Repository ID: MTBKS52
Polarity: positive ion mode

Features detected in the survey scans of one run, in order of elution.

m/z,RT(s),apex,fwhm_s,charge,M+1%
373.120,264,3.3e1,3,-,-
1436.541,264,1.2e1,4,-,-
681.151,266,8.9e1,4,-,-
842.129,266,3.3e1,3,-,-
625.784,266,7.1e1,3,-,-
518.215,267,2.2e1,4,-,-
637.188,269,1.7e1,4,-,-
128.961,269,2.7e1,6,-,-
802.226,271,6.7e1,3,-,-
577.158,271,6.2e1,5,-,-
597.174,271,5.4e1,6,-,-
101.042,271,7.3e0,4,-,-
705.146,272,6.2e1,3,-,-
113.964,272,2.6e1,5,-,-
702.184,272,1.2e1,4,-,-
647.233,273,1.8e1,2,-,-
110.020,274,2.3e1,3,-,-
496.209,274,5.3e1,5,-,-
171.985,276,1.1e1,5,-,-
112.020,276,2.2e1,7,-,-
130.972,277,8.3e1,31,-,-
186.964,277,5.3e1,7,-,-
113.962,278,2.0e1,4,-,-
356.238,278,6.8e1,3,-,-
409.117,279,1.2e2,3,-,-
594.156,279,8.7e1,4,-,-
137.062,279,4.9e1,4,-,-
358.145,280,8.8e1,3,-,-
343.134,280,2.3e1,3,-,-
612.212,280,1.1e1,4,-,-
182.990,282,2.4e1,3,-,-
584.211,283,2.0e1,5,-,-
934.334,283,9.3e0,4,-,-
159.969,284,1.7e1,4,-,-
533.210,284,6.0e1,5,-,-
129.051,285,8.1e0,7,-,-
158.005,286,3.1e1,3,-,-
112.020,287,3.2e1,10,-,-
625.189,287,7.9e1,4,-,-
113.967,287,3.2e1,13,-,-
128.954,288,3.0e1,9,-,-
110.018,288,2.5e1,3,-,-
561.198,289,1.3e1,2,-,-
520.200,289,6.2e0,3,-,-
933.296,290,1.6e1,7,-,-
155.002,290,1.3e1,4,-,-
1626.344,292,5.6e1,4,-,-
826.146,293,6.0e1,4,-,-
777.259,293,2.9e1,6,-,-
770.207,294,9.6e1,3,-,-
413.573,294,4.1e1,4,-,-
128.960,295,2.4e1,5,-,-
177.074,295,2.2e1,5,-,-
463.132,295,1.0e2,5,-,-
509.143,295,5.5e1,3,-,-
113.971,296,2.7e1,4,-,-
321.067,297,2.6e1,4,-,-
113.959,297,1.3e1,4,-,-
207.071,297,1.1e2,2,-,-
433.072,297,8.9e1,3,-,-
516.154,297,6.3e1,3,-,-
156.971,297,1.6e1,7,-,-
139.028,297,1.2e1,6,-,-
182.194,298,5.7e1,4,-,-
580.226,298,2.0e1,4,-,-
110.021,298,2.4e1,10,-,-
141.964,299,3.8e1,5,-,-
169.997,299,9.2e0,6,-,-
594.257,299,1.9e1,6,-,-
732.154,300,7.1e0,4,-,-
487.233,302,2.0e1,5,-,-
141.966,302,4.7e1,8,-,-
736.155,302,2.3e1,3,-,-
693.258,302,1.1e1,5,-,-
110.019,303,2.1e1,5,-,-
327.185,304,7.4e1,4,-,-
631.224,304,1.0e1,6,-,-
689.206,305,1.9e1,4,-,-
689.285,305,1.4e1,7,-,-
185.004,306,1.5e1,5,-,-
550.205,306,7.1e0,5,-,-
112.024,307,2.9e1,8,-,-
182.977,307,2.0e1,5,-,-
102.019,307,1.8e1,3,-,-
783.187,308,8.4e0,3,-,-
918.292,308,8.1e0,5,-,-
145.930,309,1.1e1,4,-,-
139.029,310,1.2e1,9,-,-
795.238,311,1.4e1,5,-,-
112.021,311,3.8e1,7,-,-
200.002,311,8.7e0,3,-,-
656.162,312,1.4e1,5,-,-
202.964,312,1.1e1,3,-,-
111.023,312,8.1e1,25,-,-
434.106,313,2.1e1,4,-,-
130.972,313,8.5e1,11,-,-
552.251,313,4.4e1,4,-,-
535.267,313,1.9e1,4,-,-
123.043,314,2.9e1,3,-,-
114.977,314,8.2e0,6,-,-
110.023,315,3.6e1,12,-,-
891.195,316,9.8e1,3,-,-
102.025,317,1.3e1,3,-,-
495.870,317,4.1e1,3,-,-
1043.152,318,1.8e1,3,-,-
492.120,318,7.9e1,6,-,-
631.142,318,2.6e1,4,-,-
636.065,319,2.4e1,5,-,-
182.975,319,1.6e1,6,-,-
564.167,320,1.8e1,5,-,-
508.136,320,2.6e1,3,-,-
195.145,322,1.0e2,3,-,-
201.009,322,1.6e1,3,-,-
141.965,322,4.4e1,6,-,-
156.970,322,1.5e1,6,-,-
520.241,324,1.1e2,8,-,-
835.285,324,6.5e1,4,-,-
100.516,325,1.6e1,8,-,-
209.080,325,8.0e0,5,-,-
110.023,325,2.9e1,5,-,-
815.213,325,1.6e1,4,-,-
522.228,326,1.5e1,4,-,-
491.181,326,1.4e1,4,-,-
111.980,327,9.1e0,4,-,-
117.942,327,8.3e0,7,-,-
113.969,328,3.0e1,10,-,-
643.180,328,6.1e0,4,-,-
141.969,330,5.3e1,5,-,-
175.148,330,3.5e1,5,-,-
756.191,331,1.9e1,4,-,-
712.195,333,6.5e1,4,-,-
141.965,334,4.2e1,5,-,-
172.003,334,2.2e1,5,-,-
717.201,334,1.5e1,4,-,-
742.263,334,4.8e1,4,-,-
836.362,334,1.1e1,5,-,-
130.011,335,1.5e1,6,-,-
666.229,336,7.4e1,4,-,-
112.019,337,3.4e1,5,-,-
130.973,338,8.8e1,33,-,-
128.959,338,4.4e1,5,-,-
110.022,339,3.3e1,10,-,-
113.965,341,3.0e1,3,-,-
159.974,341,2.3e1,4,-,-
589.156,342,5.2e1,4,-,-
158.001,342,2.8e1,6,-,-
111.525,343,1.1e1,6,-,-
653.174,343,1.8e1,2,-,-
713.190,344,2.1e1,4,-,-
113.969,345,3.5e1,11,-,-
130.010,345,1.4e1,8,-,-
111.980,345,6.6e0,4,-,-
772.284,346,4.7e1,4,-,-
457.209,346,1.2e1,2,-,-
186.963,346,7.2e1,3,-,-
100.511,346,1.4e1,7,-,-
787.266,346,1.1e1,3,-,-
111.023,347,1.0e2,19,-,-
112.019,347,3.7e1,4,-,-
580.134,348,5.2e1,3,-,-
714.257,348,7.1e0,5,-,-
451.263,349,1.1e2,5,-,-
141.967,350,6.2e1,5,-,-
128.951,353,2.4e1,6,-,-
130.974,354,9.0e1,6,-,-
1123.049,354,1.7e1,3,-,-
581.214,354,6.1e0,4,-,-
832.342,355,1.1e1,4,-,-
112.022,356,3.9e1,8,-,-
341.125,356,9.1e0,5,-,-
110.023,357,3.4e1,5,-,-
186.966,357,9.0e1,9,-,-
829.323,357,3.4e1,3,-,-
154.988,357,1.9e1,6,-,-
141.966,358,5.0e1,5,-,-
100.509,358,1.4e1,9,-,-
158.010,358,2.9e1,9,-,-
589.188,358,2.6e1,3,-,-
709.186,359,2.1e1,5,-,-
158.010,362,3.1e1,4,-,-
719.215,363,2.3e1,3,-,-
771.246,363,1.6e1,5,-,-
253.093,363,5.1e1,4,-,-
102.035,363,1.2e1,7,-,-
505.181,364,1.2e2,4,-,-
801.262,364,1.5e1,3,-,-
100.509,364,1.4e1,9,-,-
775.224,364,9.3e1,4,-,-
829.300,364,2.3e1,3,-,-
128.959,365,4.3e1,6,-,-
186.953,365,3.9e1,5,-,-
112.019,367,4.3e1,16,-,-
113.968,367,3.5e1,12,-,-
159.974,367,2.2e1,3,-,-
184.986,368,2.2e1,5,-,-
817.224,369,1.6e1,5,-,-
145.946,369,9.9e0,4,-,-
112.014,370,4.2e1,4,-,-
111.525,371,1.1e1,3,-,-
143.956,372,1.0e1,9,-,-
